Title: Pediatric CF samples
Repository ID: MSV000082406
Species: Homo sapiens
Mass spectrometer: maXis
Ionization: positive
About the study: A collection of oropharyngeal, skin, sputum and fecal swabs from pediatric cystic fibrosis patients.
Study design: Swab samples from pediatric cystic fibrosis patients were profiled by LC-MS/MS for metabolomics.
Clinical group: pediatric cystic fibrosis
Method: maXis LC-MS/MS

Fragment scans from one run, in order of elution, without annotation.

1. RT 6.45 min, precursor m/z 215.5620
78.043/4% | 105.034/100% | 106.055/5% | 107.040/4% | 119.084/4% | 147.122/4% |
160.991/29% | 161.994/5% | 163.024/5% | 179.000/36% | 184.009/9% | 197.011/84% |
198.162/4% | 202.017/15%

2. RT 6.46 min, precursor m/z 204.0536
97.996/13% | 105.033/100% | 131.076/13% | 132.057/15% | 145.010/7% | 147.984/15% |
157.070/9% | 160.990/35% | 161.992/11% | 178.998/31% | 179.999/10% | 184.000/22% |
197.012/84% | 199.044/28%

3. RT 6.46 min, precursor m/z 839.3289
525.213/100% | 526.219/22% | 527.223/4% | 543.227/35% | 544.231/8%

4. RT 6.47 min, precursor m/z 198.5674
77.041/32% | 78.040/23% | 91.057/41% | 103.019/23% | 105.032/97% | 106.036/43% |
145.015/30% | 163.022/100% | 173.030/24% | 181.032/82% | 182.038/41% | 183.033/22% |
189.038/81% | 191.039/21%

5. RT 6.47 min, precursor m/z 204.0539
105.033/74% | 105.073/35% | 105.139/14% | 106.036/38% | 132.974/14% | 147.982/14% |
160.990/25% | 161.028/12% | 179.001/100% | 184.004/54% | 188.107/21% | 197.011/90% |
201.008/18% | 202.012/16%

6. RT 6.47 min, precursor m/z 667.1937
337.104/100% | 338.104/11% | 339.114/4% | 351.121/4% | 353.078/58% | 354.078/6% |
355.080/7% | 355.217/6% | 371.206/3% | 373.226/23% | 374.227/4% | 391.235/8% |
665.444/13%

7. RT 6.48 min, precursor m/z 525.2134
105.033/25% | 149.060/46% | 150.067/10% | 197.010/22% | 215.021/19% | 247.122/19% |
265.135/30% | 267.056/13% | 285.063/32% | 301.096/10% | 319.105/12% | 371.080/29% |
389.092/21% | 525.210/100%

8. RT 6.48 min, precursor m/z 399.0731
105.034/22% | 106.035/12% | 123.013/13% | 134.061/13% | 149.059/35% | 160.990/10% |
197.011/18% | 210.119/20% | 215.021/100% | 267.050/18% | 268.067/10% | 269.028/12% |
285.065/14% | 399.073/18%

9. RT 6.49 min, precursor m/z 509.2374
105.034/28% | 149.059/100% | 199.042/6% | 199.165/8% | 201.042/9% | 225.060/16% |
329.084/10% | 334.096/13% | 353.180/9% | 355.103/88% | 356.108/10% | 357.096/7% |
379.194/15% | 509.235/34%

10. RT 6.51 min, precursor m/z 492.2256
105.034/8% | 149.060/22% | 334.095/100% | 335.097/12% | 371.081/4% | 389.089/3% |
475.104/14% | 476.109/4% | 489.341/5%

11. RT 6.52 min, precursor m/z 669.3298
233.075/6% | 334.097/6% | 337.104/70% | 338.104/13% | 353.080/32% | 354.086/9% |
355.213/23% | 371.209/7% | 373.224/100% | 374.226/14% | 391.238/45% | 392.234/7% |
400.068/6% | 669.332/23%

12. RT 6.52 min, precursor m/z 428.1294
105.035/20% | 106.037/5% | 149.058/14% | 159.120/6% | 215.025/8% | 219.063/8% |
245.032/9% | 263.045/20% | 267.049/5% | 271.071/100% | 272.070/14% | 285.067/12% |
315.073/8% | 334.097/6%
